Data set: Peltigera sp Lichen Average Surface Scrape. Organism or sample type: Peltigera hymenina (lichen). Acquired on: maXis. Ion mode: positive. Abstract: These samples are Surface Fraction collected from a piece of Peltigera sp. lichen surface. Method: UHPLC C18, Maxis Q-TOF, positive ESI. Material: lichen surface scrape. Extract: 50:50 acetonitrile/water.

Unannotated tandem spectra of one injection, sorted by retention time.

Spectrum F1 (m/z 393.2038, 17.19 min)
393.209 100
391.185 14
387.151 8
377.307 9
376.310 8
374.316 7
329.239 9
328.973 8
306.899 10
278.883 8
276.191 9
264.191 9
244.900 9
242.118 10
239.862 8
237.166 10
209.134 9
196.064 7
187.787 8
179.123 8
173.077 7
48.909 13

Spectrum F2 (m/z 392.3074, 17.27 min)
392.311 95
390.315 51
390.091 51
389.317 48
389.282 49
377.319 43
375.296 52
359.238 53
353.172 52
352.286 49
350.868 65
334.714 47
324.147 59
279.146 59
265.170 62
262.178 100
254.242 48
243.740 51
216.163 59
136.159 49
123.074 53
121.095 51

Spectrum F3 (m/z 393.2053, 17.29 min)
393.210 100
391.171 6
377.389 5
375.296 7
329.230 7
277.098 10
255.138 6
243.747 7
226.946 14
207.838 6
188.995 6
184.074 8
177.168 8
173.072 7
145.106 8
133.069 6

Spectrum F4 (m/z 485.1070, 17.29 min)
485.112 100
483.299 8
483.134 7
482.789 7
482.278 9
467.250 7
442.370 6
435.390 6
420.262 8
418.713 6
359.382 7
357.136 6
349.185 8
341.326 7
339.343 7
314.262 8
302.293 8
236.882 7
231.085 8
226.949 8
161.139 9
153.071 6

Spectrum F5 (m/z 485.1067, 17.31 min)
485.113 100
483.436 3
483.339 2
483.294 4
483.152 4
482.783 2
482.385 2
482.266 3
482.152 3
465.428 2
455.532 2
447.421 3
447.286 2
442.292 2
357.122 3
352.398 2
338.321 3
333.655 2
313.271 5
239.240 2
212.109 2
155.117 2

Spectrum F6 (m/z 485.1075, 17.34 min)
485.112 100
483.355 3
483.300 2
483.140 4
482.789 2
482.289 2
465.338 2
454.958 2
451.369 2
441.301 3
416.247 2
406.041 2
395.863 2
381.004 2
377.318 3
357.355 3
339.342 3
313.270 7
239.227 2
173.030 2
129.983 2
115.076 2

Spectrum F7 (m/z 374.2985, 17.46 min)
374.301 100
372.165 4
372.048 6
371.163 5
352.285 5
342.783 6
336.197 5
329.234 8
327.196 5
307.904 6
307.234 5
306.721 6
305.238 5
305.157 9
263.241 5
234.965 10
233.077 7
148.113 6
111.039 6

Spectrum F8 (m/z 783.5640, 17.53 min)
781.441 11
685.485 9
641.851 9
620.485 9
599.497 10
414.268 15
414.214 9
413.264 19
413.130 10
397.205 13
395.296 11
394.303 18
393.293 45
389.877 9
331.233 10
281.174 9
191.098 9
185.071 10
184.072 100
163.071 8
132.019 10
79.942 11

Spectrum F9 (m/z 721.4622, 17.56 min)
721.471 100
719.173 11
700.381 9
685.428 41
608.443 8
558.314 10
510.093 8
494.733 9
459.417 9
451.221 9
447.901 10
417.120 9
336.244 11
335.299 9
307.188 8
301.134 9
279.152 9
253.880 10
226.949 10
184.879 8
149.132 8
148.098 9

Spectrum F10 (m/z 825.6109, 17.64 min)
823.550 7
800.502 6
589.374 8
457.236 16
456.316 12
455.310 14
454.164 7
452.325 6
415.318 9
395.317 6
394.297 19
393.296 100
392.902 8
378.955 7
365.204 6
345.234 7
292.143 6
284.257 7
275.265 8
265.980 7
217.887 6
217.106 7

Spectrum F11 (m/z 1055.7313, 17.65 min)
787.039 9
783.598 8
687.418 13
687.364 8
686.442 35
685.438 71
640.331 7
628.036 9
585.342 7
440.149 8
432.918 8
422.885 8
411.050 8
395.304 9
394.296 25
393.297 100
339.086 7
226.953 7
202.960 9
187.964 8
171.927 7
158.968 8

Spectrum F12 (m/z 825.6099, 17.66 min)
823.527 11
581.415 9
572.460 8
466.226 8
460.340 9
457.298 11
456.314 19
455.313 45
455.259 10
454.169 8
451.390 10
443.260 9
428.749 8
394.299 24
393.297 100
369.664 9
329.183 10
322.172 10
297.080 9
294.167 8
265.756 9
252.869 9

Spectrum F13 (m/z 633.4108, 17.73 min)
633.418 100
631.412 11
631.190 11
629.480 8
622.052 10
589.986 11
577.373 11
430.906 14
407.367 8
405.293 8
362.925 9
309.054 10
304.224 8
279.277 10
269.000 9
252.984 8
244.167 10
189.030 8
178.060 9
158.968 12
138.852 9
107.079 8

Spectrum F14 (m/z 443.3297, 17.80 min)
441.285 100
430.096 27
424.429 30
373.147 26
371.166 27
360.021 29
359.028 27
342.017 40
341.035 27
291.147 27
287.279 25
251.170 26
215.181 29
185.126 29
177.067 25
169.066 35
163.138 32
158.960 27
147.071 26
137.063 29
125.134 37
123.121 29

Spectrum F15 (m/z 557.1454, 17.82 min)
557.151 100
555.349 14
554.879 5
554.374 6
529.977 5
524.985 5
521.148 5
512.871 5
456.317 5
440.755 5
431.271 5
396.869 5
384.337 6
377.334 5
373.073 5
366.014 8
355.152 6
351.079 4
310.181 6
158.960 6
120.087 6
89.005 5

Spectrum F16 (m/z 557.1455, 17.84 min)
557.152 100
555.344 8
555.269 3
554.363 3
549.332 3
539.473 4
461.498 3
455.311 4
447.130 3
425.145 3
412.488 4
383.230 4
352.686 3
325.097 3
299.049 4
286.904 3
281.285 5
226.949 3
214.161 4
155.052 4
139.098 3
133.110 4

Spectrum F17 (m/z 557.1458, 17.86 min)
557.152 100
555.352 4
554.372 4
553.993 3
553.576 3
544.742 2
537.196 2
525.534 2
501.286 3
464.170 2
461.793 3
455.332 2
427.346 2
420.792 2
395.428 2
336.365 2
313.267 3
295.330 2
289.137 2
240.939 2
218.917 2
171.070 2

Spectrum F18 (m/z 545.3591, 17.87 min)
545.367 100
543.430 8
543.370 14
543.119 7
526.296 5
511.314 6
511.273 6
508.109 5
507.381 14
501.371 5
499.354 10
497.350 5
445.293 5
417.325 5
355.329 6
310.021 5
269.210 5
245.190 5
215.094 6
201.155 5
194.998 5
120.973 6

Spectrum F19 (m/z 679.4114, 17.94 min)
679.417 100
677.756 4
677.507 4
677.445 13
677.343 5
663.472 4
633.019 5
611.369 4
599.196 5
573.509 5
550.391 4
490.313 4
456.854 4
401.941 5
378.174 4
336.942 4
244.256 4
239.163 4
195.883 4
175.139 4
174.939 4
146.124 5

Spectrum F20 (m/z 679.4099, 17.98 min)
679.417 100
677.507 8
677.445 14
677.392 9
677.292 4
676.525 6
663.434 6
659.417 5
614.985 4
458.138 4
406.996 4
377.252 5
337.921 3
336.926 4
318.712 5
268.263 3
268.126 3
227.135 4
216.930 4
153.164 4
148.052 4
146.109 4

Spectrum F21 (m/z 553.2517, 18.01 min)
553.252 100
550.630 33
550.485 34
509.378 27
391.278 26
373.104 38
371.222 27
355.092 26
352.244 31
283.117 32
283.039 26
268.003 29
220.182 30
193.151 29
189.158 27
181.118 28
175.147 43
169.094 28
147.116 26
119.086 26
102.945 33
93.068 26

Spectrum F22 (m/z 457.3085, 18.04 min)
457.311 100
455.422 8
455.314 35
454.331 6
437.930 6
385.238 9
378.304 7
365.154 8
351.277 6
334.254 7
333.245 7
316.230 7
315.231 15
293.250 7
256.159 8
228.192 8
149.129 6
147.116 6
133.096 6
131.083 8
128.106 7
97.036 6

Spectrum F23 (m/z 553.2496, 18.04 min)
553.257 92
551.407 29
550.635 100
509.392 31
489.149 31
482.306 29
440.329 37
432.280 39
406.699 32
391.317 30
349.202 28
342.013 28
299.065 33
297.196 28
281.933 28
226.934 35
223.058 47
205.197 28
157.096 31
135.113 36
131.085 35
119.082 31

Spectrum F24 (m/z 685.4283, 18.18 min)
685.431 100
683.490 7
683.435 6
675.066 7
660.684 8
651.391 6
636.366 9
581.619 6
396.368 6
373.165 6
357.144 10
354.275 7
325.200 6
313.252 6
310.275 6
309.210 7
300.050 7
195.111 6
182.169 7
169.032 6
125.096 7
64.979 6

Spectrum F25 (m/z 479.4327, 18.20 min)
479.435 100
477.419 17
476.429 9
462.425 15
461.420 31
441.296 9
435.306 10
422.344 9
421.349 12
419.767 10
416.279 9
388.370 9
383.338 13
371.176 9
321.325 20
283.124 9
225.137 15
217.107 9
195.173 9
175.956 10
173.084 9
65.976 10

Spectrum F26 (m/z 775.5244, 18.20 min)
775.526 100
773.493 18
758.572 18
730.356 8
685.489 8
610.394 9
605.398 9
569.464 9
533.966 9
519.286 12
497.313 45
496.364 9
462.199 10
386.822 11
343.232 9
261.213 9
215.149 11
206.028 9
185.043 11
173.067 9
149.125 9
97.029 10

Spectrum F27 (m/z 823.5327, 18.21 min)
823.537 100
821.718 8
821.627 8
821.393 8
820.504 8
819.609 9
776.515 8
749.892 9
671.431 11
636.488 9
473.326 8
374.898 10
371.153 8
352.812 9
325.209 32
299.186 8
247.051 8
217.101 9
211.098 10
206.099 8
173.017 9
161.100 8

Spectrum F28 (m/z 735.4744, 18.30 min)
731.982 37
700.956 39
667.416 36
664.529 35
634.888 37
590.492 47
511.128 47
498.383 54
494.026 41
474.378 100
464.886 41
462.097 38
455.322 41
450.879 47
430.875 36
427.350 42
409.135 38
401.163 35
362.906 38
291.892 47
226.953 53
189.164 48

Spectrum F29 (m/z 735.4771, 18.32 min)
735.486 100
733.793 5
733.517 9
731.998 5
731.686 7
731.462 6
684.362 4
667.642 5
650.022 5
584.375 4
529.117 4
498.365 5
497.385 5
483.584 5
481.293 4
430.898 6
297.866 4
244.916 4
238.904 4
226.952 4
217.103 8
151.999 4

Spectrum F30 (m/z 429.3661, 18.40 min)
429.372 100
427.293 47
385.083 10
367.299 11
360.329 10
345.290 10
284.989 10
275.203 12
267.179 10
237.252 11
231.215 11
226.949 29
219.135 10
187.114 12
179.110 11
172.114 11
167.100 11
165.090 43
160.139 11
149.086 12
110.070 10
90.981 11
